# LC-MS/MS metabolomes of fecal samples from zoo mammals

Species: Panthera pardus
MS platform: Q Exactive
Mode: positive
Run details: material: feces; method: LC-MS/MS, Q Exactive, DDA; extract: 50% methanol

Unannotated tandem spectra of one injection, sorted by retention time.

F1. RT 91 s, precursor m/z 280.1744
mass/charge  Relative intensity
221.011  100
238.977  87
149.024  16
203.000  13
239.020  12
164.985  12
162.989  9
86.097  5
149.012  5
153.034  4
135.023  4
191.000  3
146.027  3
219.016  3
239.979  3
235.027  3
233.053  3
57.070  3
244.024  2
222.013  2
256.986  2
57.942  2
177.994  2
125.829  2
155.817  2
159.066  2
89.866  2

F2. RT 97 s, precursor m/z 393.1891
mass/charge  Relative intensity
280.106  100
262.096  66
149.012  31
131.002  9
167.022  7
319.155  7
303.123  4
262.062  3
301.144  2
188.023  1
206.068  1

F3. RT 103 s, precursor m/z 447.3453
mass/charge  Relative intensity
317.115  100
226.113  71
289.120  35
86.096  22
299.104  20
359.026  17
155.003  12
158.026  9
212.036  8
271.111  7
306.954  7
377.036  7
258.102  6
270.032  6
132.103  6
173.013  6
316.121  6
187.053  6
210.081  5
230.048  5
176.037  5
203.048  5
322.199  4
63.992  3
68.968  3
54.060  3

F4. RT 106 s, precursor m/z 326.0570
mass/charge  Relative intensity
270.031  100
252.021  84
326.057  11
234.010  5
148.112  5
288.042  3
275.036  2
265.155  2
161.961  2
293.047  2
165.139  2
177.992  1

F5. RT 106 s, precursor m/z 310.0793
mass/charge  Relative intensity
310.080  100
254.054  43
236.044  16
292.069  16
267.993  8
286.004  3
218.033  2
136.062  2
268.995  1
223.012  1
241.022  1
277.070  1
274.058  1
262.059  1

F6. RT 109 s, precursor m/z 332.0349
mass/charge  Relative intensity
267.993  100
286.004  27
276.001  20
256.043  9
291.010  9
116.070  6
314.080  4
197.038  4
235.026  4
223.076  3
312.069  3
249.983  3
238.032  3
258.039  3
268.075  2
302.017  2
70.065  2
72.081  1
68.050  1
153.066  1
84.081  1

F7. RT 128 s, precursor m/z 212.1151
mass/charge  Relative intensity
149.940  100
131.930  60
149.012  25
131.002  14
196.097  11
172.956  9
168.102  9
167.023  5
167.951  5
90.903  5
141.000  3
191.049  3
112.991  3
150.091  3
173.039  2
88.076  2
158.027  2
140.107  2
152.107  2
56.965  2
172.027  1

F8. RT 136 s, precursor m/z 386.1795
mass/charge  Relative intensity
166.086  100
120.081  79
287.124  31
305.134  10
70.065  5
149.060  5
206.031  4
323.146  2
238.016  2
176.016  2
116.070  1
86.097  1
261.143  1
269.111  1

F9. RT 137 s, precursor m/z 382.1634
mass/charge  Relative intensity
202.039  100
184.028  32
283.096  26
220.049  17
282.091  11
226.065  9
301.107  5
225.054  5
70.065  5
100.076  5
86.097  2
255.102  2
227.068  1
155.081  1
257.118  1
136.076  1
170.092  1
182.081  1
120.081  1

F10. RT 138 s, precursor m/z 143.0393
mass/charge  Relative intensity
120.024  100
101.079  36
100.076  20
97.008  13
102.013  5
84.015  4
102.022  4
97.065  4
79.018  4
78.997  4
86.096  4
118.967  3
112.028  3
60.958  3
143.039  3
84.960  3
102.081  3
93.020  3
98.060  2
55.055  2
97.101  2
101.025  2
88.023  2
90.015  1
125.060  1
69.070  1
84.081  1
103.023  1
60.987  1

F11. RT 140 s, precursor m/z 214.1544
mass/charge  Relative intensity
149.940  100
131.930  56
149.012  21
131.002  11
115.087  8
172.957  8
166.086  6
90.903  5
167.951  5
167.023  4
112.991  3
167.129  3
150.941  2
141.000  2
56.965  2
150.015  2
108.914  2
86.096  2
173.039  2

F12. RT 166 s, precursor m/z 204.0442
mass/charge  Relative intensity
163.018  100
181.029  43
145.008  34
121.958  10
151.018  9
133.008  6
139.982  4
81.000  3
145.065  3
162.031  3
97.007  3
186.034  2
138.055  2
135.023  2
126.055  2
186.060  1
204.043  1

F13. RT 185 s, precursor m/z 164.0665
mass/charge  Relative intensity
100.024  100
118.035  35
115.087  23
82.014  20
149.012  12
121.958  11
123.040  10
123.955  9
105.033  8
141.051  5
131.002  5
132.050  4
145.008  2
56.965  2
139.982  2
112.028  2
139.968  2
164.070  1
106.037  1
118.086  1
101.025  1
141.965  1
116.090  1
151.018  1
136.075  1

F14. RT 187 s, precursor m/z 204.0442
mass/charge  Relative intensity
163.018  100
181.029  47
145.007  33
121.958  15
151.018  7
139.982  5
133.007  4
162.031  4
186.034  3
97.008  2
204.045  2
125.003  2
139.968  2
137.038  2
130.050  2
126.055  1
81.001  1
138.054  1

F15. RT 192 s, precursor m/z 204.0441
mass/charge  Relative intensity
163.018  100
181.029  50
145.008  36
121.958  14
151.018  10
133.008  5
139.982  5
162.031  3
186.034  3
97.007  2
204.044  2
125.002  2
139.968  2
81.000  2
106.992  2
135.023  2
111.080  1
135.032  1

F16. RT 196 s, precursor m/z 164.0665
mass/charge  Relative intensity
100.024  100
118.035  33
115.087  25
82.014  19
121.958  14
149.012  13
123.040  12
123.955  10
105.033  10
131.001  5
141.051  5
132.049  4
145.008  4
139.969  3
139.981  2
164.069  2
56.965  2
136.076  2
141.965  2
80.932  1
112.028  1
106.037  1
151.018  1
122.961  1
97.008  1
101.025  1
133.008  1

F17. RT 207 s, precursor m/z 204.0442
mass/charge  Relative intensity
163.018  100
181.029  47
145.007  34
121.958  15
151.018  9
133.007  4
139.982  4
162.030  3
97.008  3
139.969  2
186.034  2
204.044  2
81.000  2
125.002  2
137.039  2
111.080  1
158.117  1
135.032  1

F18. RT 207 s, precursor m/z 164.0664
mass/charge  Relative intensity
100.024  100
118.035  32
115.087  27
82.014  18
149.012  14
121.958  12
123.040  12
105.033  8
123.955  8
132.049  5
141.051  5
131.001  4
164.070  3
145.008  3
136.076  2
139.969  2
56.965  2
139.982  2
141.965  2
101.025  2
151.018  2
112.028  1
116.090  1
80.931  1
106.037  1
140.982  1

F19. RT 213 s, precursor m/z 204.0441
mass/charge  Relative intensity
163.018  100
181.029  48
145.008  34
121.958  17
151.018  8
139.982  6
133.008  4
162.030  3
186.034  2
204.045  2
139.968  2
125.002  2
81.000  1
97.007  1
137.038  1

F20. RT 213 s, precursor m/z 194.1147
mass/charge  Relative intensity
194.117  100
135.044  23
111.968  21
109.959  14
131.002  12
107.960  10
58.065  10
129.979  9
149.012  8
112.991  7
108.961  6
153.948  5
130.016  4
171.959  3
152.997  3
152.952  3
151.950  2
112.967  2
170.960  2
129.021  1
129.039  1
70.942  1
176.050  1
133.102  1
149.060  1
176.070  1
171.009  1
140.987  1
121.065  1
153.979  1
107.049  1
82.990  1
104.038  1
153.065  1
152.071  1

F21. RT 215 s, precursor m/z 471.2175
mass/charge  Relative intensity
126.022  100
332.188  16
189.164  14
207.174  12
122.027  9
320.188  5
225.185  4
123.117  4
283.172  4
109.101  4
95.085  4
300.199  4
241.161  3
97.101  3
301.184  3
81.070  3
350.201  3
133.101  2
107.086  2
239.146  2
328.194  2
257.157  2
147.117  1
265.162  1
121.101  1
165.164  1
161.132  1
282.188  1
119.085  1
83.086  1
408.188  1
346.204  1
88.039  1
85.065  1
151.111  1

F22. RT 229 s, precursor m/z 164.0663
mass/charge  Relative intensity
100.024  100
118.035  38
115.087  24
82.014  17
123.040  14
149.012  11
121.958  11
123.955  8
105.033  7
141.051  5
131.002  4
132.049  4
56.965  2
136.076  2
145.007  2
80.931  1
139.982  1
116.090  1
141.966  1
118.086  1
112.028  1
101.025  1
139.969  1
58.998  1
107.049  1
106.037  1

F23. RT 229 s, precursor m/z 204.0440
mass/charge  Relative intensity
163.018  100
181.029  47
145.008  36
121.958  18
151.018  8
133.007  6
139.982  5
162.031  3
139.970  3
186.034  2
97.008  2
204.044  2
125.003  2
137.039  2
106.992  1

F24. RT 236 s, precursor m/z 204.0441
mass/charge  Relative intensity
163.018  100
181.029  45
145.008  35
121.958  20
151.018  8
133.008  5
139.981  4
105.070  3
139.969  3
162.031  3
204.045  3
186.034  2
97.008  2
192.116  2
125.003  2
137.039  1
81.000  1
135.023  1

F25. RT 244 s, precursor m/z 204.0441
mass/charge  Relative intensity
163.018  100
181.029  46
145.008  34
121.958  20
151.018  8
133.008  5
139.982  4
162.030  3
204.045  3
186.034  3
139.969  3
97.008  2
125.002  2
192.116  2

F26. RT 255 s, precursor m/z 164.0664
mass/charge  Relative intensity
100.024  100
118.035  30
82.014  19
115.087  16
123.040  13
121.958  9
149.012  8
123.955  7
105.033  7
141.051  6
131.001  4
132.049  2
56.965  2
139.982  2
101.025  1
139.968  1
151.018  1
106.036  1

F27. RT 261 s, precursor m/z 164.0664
mass/charge  Relative intensity
100.024  100
118.035  32
115.087  24
82.014  19
123.040  15
149.012  13
121.958  9
105.033  7
141.051  6
123.955  5
131.002  4
132.050  2
56.965  2
139.968  1
145.008  1
106.037  1
80.931  1
139.982  1
116.090  1
112.028  1

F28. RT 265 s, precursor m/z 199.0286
mass/charge  Relative intensity
125.002  100
158.003  82
106.992  53
176.013  30
115.964  13
74.096  12
97.008  8
128.951  7
148.018  7
130.008  4
133.975  4
146.962  4
78.997  3
100.076  3
158.961  3
135.023  2
126.955  2
199.029  2
135.945  2
158.153  2
113.964  1

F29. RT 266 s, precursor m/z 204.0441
mass/charge  Relative intensity
163.018  100
181.029  48
145.007  30
121.958  24
151.018  8
139.968  5
139.982  4
186.034  4
162.031  4
133.007  4
204.044  3
97.008  2
135.023  2
125.002  2
192.115  1
163.075  1

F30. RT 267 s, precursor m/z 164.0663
mass/charge  Relative intensity
100.024  100
118.035  35
82.014  18
115.087  15
123.040  13
121.958  8
149.012  7
105.033  6
123.955  6
141.051  6
131.001  3
132.049  2
101.025  1
139.982  1
80.931  1
56.965  1
141.965  1
145.008  1
112.028  1

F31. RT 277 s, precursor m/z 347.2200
mass/charge  Relative intensity
254.202  100
253.195  87
329.211  73
271.205  35
283.205  25
126.022  15
147.117  13
255.210  12
211.148  12
107.085  12
159.117  11
235.132  10
109.101  10
145.101  10
265.194  9
311.200  8
273.221  8
121.101  7
233.117  7
95.086  4
161.132  4
247.133  4
133.101  4
81.070  4
105.070  4
243.149  4
241.159  4
160.125  3
157.101  3
301.217  3
209.117  3
93.070  3
223.148  3
123.117  3
131.086  3
221.117  2

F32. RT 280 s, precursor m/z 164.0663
mass/charge  Relative intensity
100.024  100
118.035  34
115.087  29
82.014  20
123.040  13
149.012  12
121.958  8
131.001  8
105.033  7
123.955  5
141.051  5
132.050  5
56.965  2
101.025  1
116.090  1
140.030  1
106.037  1
139.968  1
118.086  1

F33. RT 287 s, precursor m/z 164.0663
mass/charge  Relative intensity
100.024  100
118.035  32
82.014  19
115.087  15
123.040  15
149.012  7
105.033  7
121.958  7
141.051  5
123.955  5
131.002  3
132.049  3
140.030  2
106.037  1
141.965  1
101.025  1
58.998  1

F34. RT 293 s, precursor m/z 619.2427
mass/charge  Relative intensity
411.221  100
527.198  88
246.979  62
509.187  55
393.208  45
228.969  41
545.211  38
429.231  35
491.178  33
447.240  27
434.237  8
607.872  6
169.046  6
50.973  5
143.062  5

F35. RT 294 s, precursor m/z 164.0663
mass/charge  Relative intensity
100.024  100
118.035  31
115.087  20
82.014  18
123.040  14
149.012  10
105.033  7
121.958  6
141.051  5
123.955  5
131.002  5
132.049  3
101.025  2
140.030  1
118.086  1
56.965  1
106.037  1
116.090  1

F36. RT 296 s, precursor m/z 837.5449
mass/charge  Relative intensity
431.276  100
429.260  42
430.267  16
447.273  10
449.291  3
413.268  3
249.945  2
641.451  2
413.064  2

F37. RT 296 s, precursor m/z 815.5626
mass/charge  Relative intensity
355.263  100
353.247  71
371.257  65
373.273  43
335.237  31
389.267  23
261.184  11
372.260  9
354.250  9
245.153  6
722.986  6
633.484  6
325.251  6
227.142  5
164.061  5
99.028  5
550.250  5
185.132  5
336.238  5
167.902  4
64.017  4

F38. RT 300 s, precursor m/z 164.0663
mass/charge  Relative intensity
100.024  100
118.035  30
115.087  30
82.014  18
123.040  15
149.012  14
131.002  7
121.958  7
105.033  7
141.051  6
132.049  5
123.955  4
56.965  2
116.090  2
101.025  1
121.101  1
139.968  1

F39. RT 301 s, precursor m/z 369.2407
mass/charge  Relative intensity
351.231  100
369.246  98
333.221  62
323.236  49
209.133  46
227.143  43
327.077  38
223.148  29
213.127  27
315.210  27
241.160  16
195.117  16
145.102  15
123.080  15
211.148  15
251.179  13
175.111  12
97.065  12
229.158  12
109.101  11
159.116  11
173.096  11
93.070  11
107.085  10
69.070  10
311.195  10
161.096  9
157.101  9
183.117  9
293.187  9
171.117  9
259.169  9
119.085  9
197.133  8
347.855  8
209.149  8

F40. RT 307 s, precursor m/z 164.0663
mass/charge  Relative intensity
100.024  100
118.035  33
82.014  21
115.087  19
123.040  14
149.012  8
121.958  8
105.033  7
141.051  5
131.002  4
123.955  4
132.049  3
56.965  1
106.037  1
139.968  1
